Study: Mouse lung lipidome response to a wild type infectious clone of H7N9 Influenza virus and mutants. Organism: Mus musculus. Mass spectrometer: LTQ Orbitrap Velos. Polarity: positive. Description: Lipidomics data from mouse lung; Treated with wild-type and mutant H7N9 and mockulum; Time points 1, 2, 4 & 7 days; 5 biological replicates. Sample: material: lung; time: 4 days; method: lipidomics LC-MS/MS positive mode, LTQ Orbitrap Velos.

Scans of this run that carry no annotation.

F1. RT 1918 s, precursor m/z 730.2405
595.3190   4; 464.4962   5
447.9567   5; 359.0255   12
355.0685   21; 334.1362   5
265.2751   5; 237.7886   5
223.0635   7; 195.7714   5
189.9338   5; 184.0722   100
169.9269   5; 162.1184   4
113.8693   4

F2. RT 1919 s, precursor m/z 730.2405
712.6438   5; 671.4897   2
670.6503   3; 667.2330   32
666.5853   8; 651.2911   5
589.6267   4; 519.1499   10
463.0807   3; 446.2814   2
445.1301   100; 429.0931   94
371.0948   58; 355.0876   40
341.0764   6; 314.9922   3
297.0577   13; 281.1058   11
267.0382   3; 223.0329   22
206.9903   6; 184.0208   5

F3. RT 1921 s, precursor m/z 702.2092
685.5781   37; 684.6078   60
683.6224   10; 667.1048   75
665.8427   12; 657.5181   13
651.2891   10; 642.5135   7
639.5648   8; 615.5845   9
604.5199   9; 603.4385   8
517.5246   17; 445.1361   100
429.1339   66; 402.1665   8
371.1816   53; 364.3464   15
355.0868   29; 297.0652   11
281.0948   14; 223.0252   18

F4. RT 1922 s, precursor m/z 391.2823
374.1667   1; 373.2594   8
355.2530   1; 346.2360   1
331.3293   2; 289.2100   2
280.0721   1; 279.1347   91
261.0116   18; 251.1861   1
233.1660   1; 166.9897   20
149.0180   100; 113.0696   30

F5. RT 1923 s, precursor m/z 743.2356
725.5172   95; 724.6355   23
707.7502   16; 706.9606   17
698.5963   34; 685.6010   31
684.5271   49; 683.5184   100
645.6148   71; 644.5822   36
602.5508   41; 601.5358   19
600.6227   34; 571.4609   53
570.5527   61; 555.5380   20
548.5594   58; 542.9254   20
461.3153   18; 459.2771   17
195.0016   50; 184.0552   20

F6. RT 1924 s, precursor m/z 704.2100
687.5520   13; 686.5068   21
685.5559   14; 669.1828   100
667.9357   15; 659.5988   9
653.2260   12; 521.2457   9
447.2130   55; 446.1220   26
445.2717   24; 431.1342   30
430.0957   18; 428.9965   21
373.1024   22; 372.1244   11
371.0776   16; 357.0587   13
356.1327   10; 355.1495   13
281.0639   10; 184.0171   56

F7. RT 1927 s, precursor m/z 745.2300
727.8833   67; 726.7482   68
686.5647   57; 685.5875   100
684.5464   26; 682.3030   18
671.4343   30; 660.2562   73
647.8666   37; 629.4637   23
621.5231   54; 616.8892   27
562.4273   20; 496.2871   22
486.2789   26; 468.4480   22
461.3846   24; 369.1024   20
359.2780   20; 345.1260   19
273.2236   24; 184.0761   94

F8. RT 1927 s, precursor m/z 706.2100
689.3434   5; 688.6395   10
687.8668   6; 671.0172   14
663.1887   3; 661.6645   5
648.4232   4; 643.6564   3
621.1932   3; 608.5507   4
565.6530   3; 521.4116   6
449.2111   7; 447.1295   8
446.2362   3; 433.1815   3
431.1940   4; 418.2395   2
373.1241   4; 357.1053   2
184.8033   3; 183.9980   100

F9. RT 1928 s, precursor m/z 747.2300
730.6620   5; 729.6541   32
728.6373   21; 703.8978   6
703.0935   9; 689.6854   3
688.5372   12; 687.5110   16
685.7166   5; 659.6144   4
649.6687   33; 645.5607   4
606.5831   8; 605.5616   3
562.4758   7; 547.5576   4
508.3217   4; 481.3388   4
465.3110   8; 463.3379   16
185.0184   6; 184.0078   100

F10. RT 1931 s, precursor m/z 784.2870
767.5129   10; 766.5940   26
765.8802   5; 740.8132   3
725.5522   17; 724.6206   25
723.5194   4; 697.5839   21
686.6204   7; 659.7845   3
643.5973   38; 600.5457   5
599.5195   100; 577.5824   10
421.4193   25; 420.4939   4
364.3160   12; 355.0419   3
329.2509   6; 207.9085   11
185.0587   6; 184.0021   42

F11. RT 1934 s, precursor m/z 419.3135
401.3131   2; 307.2408   4
293.1693   24; 289.0917   22
279.1227   7; 276.1623   1
275.1481   100; 274.3448   10
272.7283   1; 261.0769   19
166.9891   2; 148.9994   7
141.0995   16; 127.0799   67
99.1063   3; 85.1107   22

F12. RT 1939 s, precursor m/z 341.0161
326.1360   12; 325.0063   15
324.3873   16; 323.2966   100
322.4014   9; 306.3238   4
305.3169   29; 299.3257   5
296.2124   4; 285.3487   4
281.2416   10; 270.3330   3
228.1560   2; 227.1676   3
213.2366   4; 209.1360   3
199.2361   3; 185.0888   3
179.1932   3; 123.1387   4
97.0903   3; 95.1241   3

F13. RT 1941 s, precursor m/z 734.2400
716.6215   4; 671.2689   10
670.6313   5; 449.1765   11
448.1916   10; 447.0967   9
446.1725   3; 433.1320   8
432.1658   5; 431.1153   14
430.1028   3; 429.1409   3
375.1650   3; 374.0725   6
373.1035   10; 372.1566   3
371.2614   3; 357.1145   5
299.0975   3; 223.0125   2
184.9187   7; 183.9981   100

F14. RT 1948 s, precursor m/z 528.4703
519.6765   7; 511.4157   62
510.4420   78; 493.4461   9
483.4031   100; 471.2360   9
470.2947   26; 467.7722   14
465.3049   73; 455.1844   8
452.3453   10; 447.4498   21
441.1094   17; 426.2874   9
423.3974   12; 411.3831   20
389.3685   10; 365.3295   7
351.3745   10; 343.1831   10
187.0917   11; 175.1831   9

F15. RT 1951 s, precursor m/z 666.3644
621.3069   100; 565.2451   13
509.1820   41; 453.1210   9
433.1515   7; 335.1754   10
279.1131   9; 271.2043   6
223.0502   4; 215.1415   2
213.1633   1; 184.0714   2

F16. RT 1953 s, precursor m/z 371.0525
355.0228   100; 354.3862   2
353.1907   14; 352.2982   3
329.7541   2; 328.9611   50
326.2430   2; 314.2270   1
313.1798   2; 310.9485   5
294.9613   7; 259.1818   19
241.0854   8; 203.0789   1
194.9654   9; 146.9323   4
128.9844   6

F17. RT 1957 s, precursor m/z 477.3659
460.2840   32; 459.3382   100
445.4323   6; 441.4195   7
432.3482   25; 431.4022   15
421.1817   11; 417.3509   13
416.3571   6; 414.1521   7
403.3885   5; 401.9552   5
378.1733   5; 365.3855   6
363.3502   6; 347.3369   6
337.3560   13; 295.2111   5
285.1965   6; 283.2005   7
155.0204   5; 123.1026   10

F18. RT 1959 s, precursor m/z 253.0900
236.2784   7; 235.2536   100
225.1489   9; 217.2251   19
211.0218   76; 207.2372   9
195.9219   4; 195.0375   61
193.0535   15; 183.1337   4
177.0737   8; 175.0924   5
169.0370   6; 157.1510   4
147.1432   3; 140.9831   5
137.1091   6; 132.1201   3
125.0974   4; 123.1196   3
109.1388   4; 59.0902   22

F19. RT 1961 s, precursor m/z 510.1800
493.4138   3; 492.4999   4
491.6788   2; 465.4005   7
464.5108   1; 462.1313   2
461.1436   100; 460.1833   4
459.1774   1; 447.3160   2
313.0665   2; 239.0154   13
238.0411   7; 237.0443   14

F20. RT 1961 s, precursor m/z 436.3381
324.2304   100; 212.1055   20
149.0226   4; 123.1171   1
100.1116   12; 98.9836   4
95.0849   1

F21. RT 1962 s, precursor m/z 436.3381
419.2305   1; 418.3684   4
391.2728   100; 389.7320   1
373.2917   1; 325.1072   3
324.2279   21; 322.9129   1

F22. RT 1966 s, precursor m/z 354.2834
337.2565   36; 336.2779   11
319.3311   1; 318.3062   1
309.2090   4; 296.3705   1
294.2732   1; 291.2516   1
267.0613   6; 175.8878   1
175.0901   71; 103.0362   100

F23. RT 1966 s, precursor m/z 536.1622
503.1014   2; 415.0341   50
359.0264   17; 355.0665   3
344.9742   24; 341.0157   11
326.9640   6; 299.0601   100
297.0818   1; 283.0281   1
281.0496   79; 239.0933   5
225.0417   4; 223.0623   11
221.0828   13; 167.0544   13
149.0440   57; 147.0645   4
100.1115   1

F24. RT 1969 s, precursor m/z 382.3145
365.2332   15; 364.3146   34
347.1639   3; 346.3354   5
337.2562   26; 336.3051   2
334.0052   2; 330.2757   2
324.2982   2; 323.2931   5
322.2556   7; 319.2762   3
294.2388   3; 293.3399   2
277.2393   2; 221.1632   2
175.1361   60; 174.1745   2
141.0818   2; 116.0509   1
103.0159   100; 101.0479   2

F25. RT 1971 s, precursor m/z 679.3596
662.4213   43; 661.4520   100
643.4775   14; 635.4969   8
634.4855   8; 631.5915   8
621.3999   18; 620.7587   7
619.4520   17; 617.5009   8
598.8222   9; 592.9258   8
591.6385   8; 581.5035   14
575.2216   11; 538.5372   13
513.4906   7; 494.2943   22
377.3680   8; 373.3570   8
337.1976   7; 184.0470   14

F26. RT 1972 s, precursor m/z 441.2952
433.1248   17; 424.3371   30
423.3038   100; 396.2812   82
395.4170   12; 385.2556   87
384.3338   19; 383.2688   27
381.2292   54; 378.3652   19
329.2314   26; 327.3187   30
316.1928   12; 315.1574   63
311.1788   20; 301.2296   42
287.2716   28; 283.2460   93
269.2043   74; 267.3141   17
129.0937   22; 125.0507   18

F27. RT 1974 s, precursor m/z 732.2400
715.6042   3; 714.6523   5
713.6945   2; 669.2603   9
668.4084   3; 634.6706   3
591.5901   5; 521.2121   2
447.1750   16; 446.1779   7
445.0867   11; 431.1004   18
430.1513   7; 429.1320   7
373.1062   11; 371.0932   6
357.0373   5; 355.0770   5
281.0084   2; 223.9727   2
223.0172   5; 184.0117   100

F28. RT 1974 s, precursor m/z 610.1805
489.0484   1; 418.9927   7
415.0343   10; 400.9821   13
359.0285   2; 355.0677   100
344.9748   6; 339.0356   1
326.9628   2; 299.0600   21
285.0079   38; 283.2602   1
281.0493   16; 266.9972   5
239.0934   14; 225.0415   2
221.0829   33; 184.0719   3
167.0547   4; 149.0440   19
147.0643   2; 100.1114   1

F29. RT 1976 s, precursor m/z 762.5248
745.6371   1; 744.5713   7
726.9929   1; 719.5881   2
717.5125   1; 704.8359   1
664.5525   1; 638.6334   1
621.5155   11; 578.6691   2
577.5615   100; 481.2874   3
313.2290   1; 198.9821   3
185.0395   1; 184.0471   14

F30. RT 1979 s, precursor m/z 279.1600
262.1798   2; 261.2223   40
251.1286   3; 243.1613   6
237.7419   2; 237.1338   2
236.0518   2; 233.1503   6
223.0668   4; 221.0743   5
220.1165   2; 219.1169   4
216.0518   1; 204.9765   100
183.0799   2; 181.1173   2
179.1885   3; 177.1324   3
167.0835   10; 161.1540   2
148.9388   26; 123.0295   5

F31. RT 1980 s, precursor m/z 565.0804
548.4570   8; 547.4135   41
546.4846   18; 521.3621   3
520.4491   7; 519.5416   4
510.3188   7; 509.1909   53
507.4577   6; 505.4050   4
501.8336   3; 477.2751   6
449.2346   3; 433.1568   4
424.4818   8; 423.3865   7
371.0210   100; 321.1453   3
317.1840   4; 279.2978   4
255.1059   3; 241.1794   4

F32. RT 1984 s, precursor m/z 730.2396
712.6353   20; 711.5515   8
671.5892   10; 670.4955   11
669.5116   4; 667.1748   43
665.8936   4; 651.2476   5
631.6583   8; 589.6123   62
545.5072   5; 519.1064   7
445.1824   100; 429.0998   92
371.0886   45; 355.1206   37
341.0635   7; 297.0936   10
281.0966   17; 223.0898   15
207.0191   11; 184.0238   28

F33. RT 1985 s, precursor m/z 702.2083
685.5723   43; 684.6469   100
683.9019   28; 667.1270   33
643.3746   16; 639.6022   14
628.4467   26; 613.4384   11
604.7552   28; 570.4124   14
561.6012   16; 532.2802   13
517.4243   22; 446.1711   14
445.1909   34; 390.3422   11
371.1387   12; 364.3598   19
355.0967   13; 314.7865   15
298.2096   11; 297.1295   11

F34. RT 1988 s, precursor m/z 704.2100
695.8740   18; 687.6237   27
686.6235   95; 685.8768   36
669.3421   22; 668.5872   13
660.3337   12; 646.5316   19
645.6601   12; 644.4040   12
643.4238   16; 641.6127   21
600.2036   25; 581.3962   12
572.5483   14; 563.6593   37
519.5588   18; 447.3626   13
431.1790   14; 309.2071   17
185.1417   27; 184.0873   100

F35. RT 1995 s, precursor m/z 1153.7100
1135.6919   41; 1120.5682   43
1118.4948   27; 1095.6791   91
1094.2690   100; 1069.4832   34
1068.5719   31; 1067.8342   75
1066.4430   27; 1039.9801   30
1035.6248   26; 994.5421   37
989.9629   55; 887.4160   38
846.7509   58; 841.3247   31
829.3616   45; 775.3124   30
743.3647   33; 735.8121   43
546.5982   51; 487.3566   29

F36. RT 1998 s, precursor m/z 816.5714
799.5677   12; 798.6299   27
756.7230   2; 753.6523   3
739.6527   2; 735.5588   4
716.6105   2; 675.5969   3
644.6666   3; 632.3445   5
631.5909   100; 630.6655   6
629.5735   3; 599.5264   3
513.3826   2; 505.2749   6
485.3708   3; 462.2801   2
433.2488   22; 337.2529   2
327.2549   2; 184.0200   15

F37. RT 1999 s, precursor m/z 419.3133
401.3518   2; 307.2284   4
293.1508   19; 289.1825   23
279.2245   1; 275.8973   1
275.0889   100; 265.2865   1
261.1449   19; 148.9757   11
141.0685   11; 127.0593   49
113.0678   7; 85.1126   13
71.0743   7

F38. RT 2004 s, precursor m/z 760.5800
743.6052   4; 742.6282   15
704.4143   6; 700.6807   3
648.4135   4; 619.6078   8
575.5448   33; 547.4302   3
506.1654   4; 505.1127   17
504.2463   6; 503.2820   9
450.4213   5; 449.3914   5
432.0998   4; 431.1507   8
430.1778   4; 282.9705   7
282.1044   8; 281.0498   10
185.0543   4; 184.0099   100

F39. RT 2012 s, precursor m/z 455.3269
438.2580   8; 437.2578   35
410.3699   11; 409.2932   3
397.1716   5; 396.2744   2
395.2947   7; 392.3438   7
341.2766   6; 325.1216   3
315.1689   6; 297.1487   2
283.1262   3; 267.1465   5
223.0836   2; 216.9910   3
199.0079   100; 197.0616   2
163.8261   2; 163.0189   54
145.0349   6; 121.0912   3

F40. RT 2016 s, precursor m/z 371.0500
355.8082   2; 355.0876   21
354.0919   2; 353.1281   21
352.2753   4; 329.7540   2
328.9935   100; 326.1833   3
325.2779   6; 313.1415   3
311.0082   10; 295.0501   11
268.8020   8; 259.1176   39
253.0662   2; 241.0749   12
237.1344   2; 203.1440   3
194.9885   20; 161.0417   3
147.0745   8; 129.0701   11

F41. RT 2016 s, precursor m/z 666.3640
621.3067   100; 565.2449   13
509.1823   40; 453.1204   9
433.1512   7; 335.1751   9
311.2929   1; 279.1126   10
271.2043   6; 243.1726   1
223.0503   4; 215.1414   3
213.1623   1; 184.0721   2

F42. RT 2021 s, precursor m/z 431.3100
361.0242   19; 360.0264   2
343.0143   10; 342.0182   1
341.0153   3; 320.9167   7
318.9205   3; 312.2957   2
311.2948   3; 210.9491   20
208.9520   35; 150.0422   1
149.0440   3; 149.0225   9
125.1317   3; 100.1120   1
98.9838   100

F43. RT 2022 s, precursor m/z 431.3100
414.3494   9; 413.2945   23
386.3220   10; 371.1467   5
368.2859   7; 342.9848   54
342.0314   6; 341.0774   8
321.9259   10; 320.8712   100
318.8856   53; 307.1245   41
293.2111   7; 291.1484   13
289.1815   38; 275.0717   7
273.0658   16; 237.1284   15
208.8918   12; 141.0365   20
127.1540   6; 125.0319   54

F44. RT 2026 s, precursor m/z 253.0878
236.0236   3; 235.1525   100
225.2399   5; 217.2074   16
211.0219   64; 209.1895   2
207.2033   16; 197.2009   14
195.0078   59; 193.1036   23
179.1356   5; 177.0406   4
168.9378   7; 165.1294   3
155.0313   3; 153.0484   4
141.1163   3; 133.0625   3
123.1514   4; 111.1482   4
109.1273   4; 97.1283   2

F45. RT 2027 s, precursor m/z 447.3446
431.0822   47; 430.4489   4
429.3685   18; 405.3156   1
402.2417   3; 391.2311   2
389.3197   2; 387.1885   1
384.3126   2; 373.3400   1
359.2419   1; 343.1342   3
342.3420   1; 307.1360   28
293.3160   1; 289.0554   100
275.2013   1; 183.1112   1
166.9224   2; 149.0217   6
141.0328   71; 127.1483   1

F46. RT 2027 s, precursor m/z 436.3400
386.7633   4; 324.2313   16
282.2784   5; 264.7277   3
264.2669   34; 210.9495   4
175.9287   4; 149.0227   21
127.8971   4; 123.0798   4
120.1126   4; 102.9838   4
100.1117   100; 98.9838   39

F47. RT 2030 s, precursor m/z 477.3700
460.3559   13; 459.3394   42
447.7022   2; 441.3804   6
432.3708   100; 431.4554   17
419.3770   7; 418.3203   3
417.2893   3; 415.2870   4
414.1075   4; 403.3286   6
401.3212   2; 389.4160   2
347.2387   2; 341.3705   4
333.3887   2; 313.2788   3
283.1063   3; 255.1519   3
197.1223   4; 184.9076   2

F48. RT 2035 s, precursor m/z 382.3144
365.3462   9; 364.3929   26
360.7038   1; 347.3354   5
339.9995   2; 338.3257   2
337.2773   24; 325.1611   3
323.3354   5; 322.2598   5
320.2307   3; 308.2337   2
283.1968   2; 240.1862   2
225.0349   2; 209.2028   2
193.1758   1; 175.0836   50
126.1225   2; 103.0427   100
100.1203   2; 87.0480   1

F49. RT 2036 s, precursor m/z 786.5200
769.5275   6; 768.5549   19
767.8712   4; 743.6400   2
728.5504   5; 727.5554   4
726.5894   4; 723.5732   2
699.5358   4; 688.6228   3
663.5469   2; 655.5693   2
645.6400   10; 602.4319   5
601.5298   100; 596.2335   2
579.6854   3; 568.3829   4
489.4313   2; 437.3430   2
208.0116   2; 184.0172   34

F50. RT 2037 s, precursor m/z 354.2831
337.2139   36; 336.2944   11
319.2565   1; 309.2334   5
294.1776   1; 267.0469   2
222.0774   1; 175.7933   1
175.0128   71; 163.2078   1
103.0629   100

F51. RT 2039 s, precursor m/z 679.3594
662.6212   85; 661.5200   100
660.8450   38; 636.3746   13
635.4544   14; 634.4667   21
633.5414   19; 623.6760   15
621.6551   29; 619.6156   19
618.9067   16; 617.1119   22
603.6461   12; 598.5240   19
591.5712   18; 581.4771   16
563.5637   19; 545.6913   10
494.4208   12; 428.3516   11
327.3481   13; 184.0454   30

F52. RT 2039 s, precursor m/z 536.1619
503.1025   2; 480.2729   2
424.2090   6; 423.2058   3
415.0341   46; 399.0027   1
359.0266   15; 355.0670   2
344.9742   23; 341.0161   10
326.9638   8; 299.0600   100
283.0309   2; 281.0495   80
239.0934   6; 225.0408   3
223.0621   10; 221.0830   12
167.0543   12; 149.0439   56
147.0649   4; 100.1116   2

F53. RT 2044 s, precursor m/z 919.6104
902.7091   20; 901.5139   100
887.5925   26; 861.5728   19
856.4564   16; 846.6968   30
845.5714   21; 832.6036   37
823.8706   19; 801.7513   16
757.6454   35; 735.4884   16
734.6472   56; 731.7533   24
657.6911   20; 653.1575   19
651.4856   18; 621.6219   16
612.2524   19; 592.4397   18
583.4396   15; 333.1821   21

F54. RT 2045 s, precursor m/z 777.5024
777.5004   10; 385.2712   25
313.2720   100; 311.2354   34
293.2247   19; 283.2410   3
269.2245   8; 243.2068   2
227.1776   3; 213.1633   4
185.1316   2; 185.0759   12
184.0722   77; 183.1168   2
155.0089   8; 135.1151   3
129.0541   5; 124.9988   3
123.1174   2; 121.1006   3
96.8874   2; 95.0853   4

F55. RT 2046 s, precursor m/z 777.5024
760.5538   5; 759.5562   100
741.8749   3; 717.7655   3
714.7491   4; 679.6393   3
653.5876   3; 647.5566   2
623.5548   4; 605.6014   3
592.6472   23; 465.2780   5
449.2422   10; 393.3505   4
385.3481   70; 367.1531   6
313.2032   64; 311.2686   21
293.1813   17; 269.2466   2
227.1689   3; 184.0646   9

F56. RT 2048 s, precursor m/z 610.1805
489.0543   2; 418.9926   6
415.0343   9; 400.9826   12
371.0985   1; 355.0679   100
344.9745   6; 326.9636   1
299.0600   20; 285.0082   30
283.2618   1; 281.0496   16
268.9745   1; 266.9978   4
239.0937   14; 225.0421   3
221.0831   27; 184.0724   2
167.0545   4; 149.0441   18
147.0637   1

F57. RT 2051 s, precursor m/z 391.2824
374.3555   2; 373.2539   8
346.2177   2; 345.1767   1
328.2620   1; 289.2132   1
279.8243   2; 279.1180   97
261.0365   20; 233.0983   3
166.9607   19; 148.9783   100
123.0860   1; 113.0798   29

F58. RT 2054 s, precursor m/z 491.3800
482.9350   11; 474.3168   34
473.3300   100; 455.3022   10
446.3441   33; 435.2331   20
433.2860   17; 431.3358   23
429.4965   13; 428.3973   12
419.4621   8; 417.1346   15
408.9904   10; 404.2983   8
403.1752   15; 402.0091   7
347.2825   9; 342.1190   6
253.2380   6; 195.2151   9
193.0096   6; 134.9977   7

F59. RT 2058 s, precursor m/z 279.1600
262.2115   4; 261.1493   33
251.2283   3; 243.2184   6
237.2196   3; 233.2549   2
223.1806   6; 221.2061   6
219.1407   3; 206.1448   1
205.0435   100; 203.1600   2
181.0456   2; 179.2296   2
177.1341   2; 169.1389   1
167.0758   9; 165.1137   2
163.1929   1; 149.0464   22
139.1342   1; 123.1256   3

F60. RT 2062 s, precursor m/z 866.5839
849.4124   6; 848.4866   20
821.5042   14; 803.7379   10
785.5909   12; 779.6462   8
768.4730   4; 681.6101   61
649.5225   4; 627.5924   9
579.4247   3; 512.2704   5
511.2833   3; 510.2263   34
509.2155   28; 464.2890   20
463.2062   20; 385.9756   3
385.2435   79; 339.2779   100
311.2430   3; 293.2405   3
